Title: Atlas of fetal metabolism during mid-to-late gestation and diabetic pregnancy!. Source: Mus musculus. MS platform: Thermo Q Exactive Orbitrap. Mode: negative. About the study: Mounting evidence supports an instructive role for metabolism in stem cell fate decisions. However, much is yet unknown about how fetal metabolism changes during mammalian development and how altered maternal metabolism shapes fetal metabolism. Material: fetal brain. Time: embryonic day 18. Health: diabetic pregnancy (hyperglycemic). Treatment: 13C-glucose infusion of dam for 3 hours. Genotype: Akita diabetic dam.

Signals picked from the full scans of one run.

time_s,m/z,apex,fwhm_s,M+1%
306,380.988,1.4e5,37,16
306,403.111,1.1e5,15,-
306,346.090,9.9e4,18,-
306,344.074,9.7e4,15,-
306,80.973,9.7e4,12,-
306,337.080,9.2e4,15,-
306,467.117,9.0e4,22,-
306,347.017,6.4e4,22,-
306,264.087,5.7e4,31,-
306,180.032,4.6e4,18,-
306,299.007,4.6e4,18,-
306,417.127,3.8e4,12,-
306,316.116,3.6e4,15,-
306,203.050,3.5e4,25,-
306,379.991,3.1e4,34,-
306,203.091,3.0e4,22,-
306,94.991,2.5e4,53,-
306,204.079,2.5e4,22,-
306,447.090,2.1e4,19,-
306,368.071,1.8e4,12,-
306,346.080,1.8e4,22,-
306,227.092,1.7e4,80,-
309,259.129,7.6e4,34,-
309,154.050,4.7e4,28,-
309,437.168,3.0e4,28,-
309,392.078,3.0e4,22,-
309,125.006,2.6e4,19,-
309,203.114,2.4e4,16,-
312,136.039,2.2e5,28,10
312,225.033,1.4e5,31,-
312,80.973,1.4e5,22,-
312,406.071,7.9e4,22,-
312,379.014,5.3e4,68,-
312,399.297,4.9e4,15,-
312,224.037,3.6e4,28,-
312,203.160,3.6e4,19,-
312,182.931,3.3e4,37,-
312,511.040,3.0e4,22,-
312,381.066,2.9e4,28,-
312,389.255,2.7e4,15,-
312,832.195,2.5e4,12,-
312,293.114,2.5e4,22,-
312,581.032,2.4e4,16,-
312,603.014,2.3e4,25,-
312,114.957,2.3e4,90,-
312,277.014,1.9e4,28,-
312,510.044,1.8e4,15,-
312,312.986,1.8e4,15,-
315,317.017,2.2e5,25,9
315,199.046,2.2e5,31,-
315,621.108,2.0e5,19,21
315,199.064,1.3e5,12,-
315,199.070,1.1e5,37,-
315,477.058,1.0e5,16,-
315,503.055,1.0e5,22,-
315,182.955,9.9e4,118,-
315,302.014,9.6e4,31,-
315,199.049,9.4e4,31,-
315,265.009,8.7e4,31,-
315,121.049,7.6e4,25,-
315,610.169,7.3e4,22,-
315,199.074,6.9e4,37,-
315,199.017,6.3e4,31,-
315,643.090,5.9e4,22,-
315,199.052,5.5e4,28,-
315,398.872,5.4e4,19,-
315,632.151,5.4e4,25,-
315,437.038,5.1e4,25,-
315,629.095,4.9e4,19,-
315,78.957,4.2e4,37,-
315,425.078,3.8e4,15,-
315,493.022,3.7e4,19,-
315,607.112,3.2e4,15,-
315,536.128,2.7e4,15,-
315,388.847,2.7e4,22,-
315,502.058,2.7e4,15,-
315,397.034,2.3e4,19,-
315,254.994,2.2e4,25,-
315,390.860,2.0e4,15,-
315,250.144,1.9e4,28,-
315,388.967,1.8e4,16,-
315,193.035,1.8e4,37,-
315,261.149,1.5e4,40,-
315,236.173,1.4e4,40,-
318,199.008,2.3e5,22,-
318,399.050,1.5e5,18,-
318,99.007,1.2e5,19,-
318,199.044,9.2e4,34,-
318,422.142,5.1e4,31,-
318,203.030,4.5e4,19,-
318,261.011,4.4e4,34,-
318,236.992,4.1e4,34,-
318,398.053,3.5e4,18,-
318,157.024,3.4e4,37,-
318,94.991,2.8e4,25,-
318,217.015,2.4e4,28,-
318,160.024,2.1e4,134,-
318,324.992,2.1e4,31,-
318,637.080,2.0e4,15,-
318,495.037,1.9e4,15,-
318,297.014,1.9e4,19,-
318,107.049,1.4e4,15,-
321,381.030,2.3e5,31,15
321,442.122,8.4e4,22,-
321,391.032,7.9e4,18,-
321,191.028,7.2e4,53,-
321,363.105,6.9e4,25,-
321,429.049,5.5e4,28,-
321,443.045,5.3e4,28,-
321,128.979,5.0e4,22,-
321,388.080,5.0e4,37,-
321,298.963,4.1e4,22,-
321,191.026,4.1e4,56,-
321,409.074,4.0e4,25,-
321,359.075,3.6e4,34,-
321,413.045,3.2e4,25,-
321,239.017,2.0e4,12,-
321,109.039,1.8e4,28,-
324,390.079,1.8e5,34,-
324,199.108,1.4e5,43,-
324,182.991,1.0e5,62,-
324,420.126,9.3e4,34,16
324,222.097,6.6e4,37,-
324,450.979,6.4e4,40,-
324,110.034,6.1e4,25,-
324,373.101,3.9e4,18,-
324,199.012,3.8e4,25,-
324,261.006,3.5e4,28,-
324,464.104,3.5e4,15,-
324,363.072,3.0e4,31,-
324,166.077,2.6e4,40,-
324,127.075,1.9e4,43,-
324,414.125,1.9e4,12,-
324,185.154,1.8e4,71,-
324,402.106,1.8e4,37,-
324,226.953,1.6e4,65,-
327,85.028,2.3e5,157,-
327,173.055,2.2e5,28,11
327,122.974,1.9e5,77,-
327,146.081,1.8e5,28,-
327,171.065,1.6e5,28,-
327,373.053,1.1e5,40,-
327,191.009,7.4e4,43,-
327,191.086,6.1e4,31,-
327,129.033,4.9e4,25,-
327,184.987,3.7e4,43,-
327,159.028,3.6e4,28,-
327,116.054,3.2e4,19,-
327,243.074,2.9e4,25,-
327,411.030,2.8e4,37,-
327,191.054,2.5e4,34,-
327,105.054,2.5e4,140,-
327,393.116,2.2e4,19,-
327,326.983,1.8e4,25,-
327,286.991,1.6e4,22,-
327,216.014,1.5e4,31,-
330,293.996,1.4e5,46,-
330,140.985,9.8e4,84,-
330,191.090,7.5e4,43,-
330,371.973,6.2e4,53,-
330,264.060,5.7e4,28,-
330,187.096,5.5e4,31,-
330,129.002,4.4e4,28,-
330,277.024,4.3e4,18,-
330,236.059,4.2e4,21,-
330,453.165,3.0e4,18,-
330,125.034,2.9e4,37,-
330,433.193,2.8e4,28,-
330,279.098,2.3e4,25,-
330,326.060,2.1e4,19,-
330,228.087,2.1e4,28,-
330,296.989,2.1e4,37,-
330,305.080,2.0e4,15,-
330,379.100,2.0e4,15,-
330,220.146,1.7e4,71,-
330,200.002,1.7e4,31,-
330,361.150,1.6e4,25,-
330,250.986,1.4e4,22,-
334,435.088,1.1e5,28,-
334,343.052,1.0e5,25,-
334,250.071,9.4e4,22,-
334,376.117,8.1e4,22,-
334,198.960,6.4e4,16,-
334,171.076,4.8e4,34,-
334,129.057,3.9e4,50,-
334,182.929,3.7e4,115,-
334,465.088,3.3e4,18,-
334,184.951,3.2e4,156,-
334,412.108,3.0e4,56,-
334,190.982,2.5e4,34,-
334,397.064,1.9e4,12,-
334,240.143,1.7e4,19,-
334,168.057,1.7e4,50,-
334,432.106,1.6e4,19,-
337,433.121,9.9e4,22,18
337,182.896,8.8e4,19,-
337,190.991,8.3e4,49,-
337,265.044,7.0e4,25,-
337,116.057,7.0e4,19,-
337,153.029,6.8e4,25,-
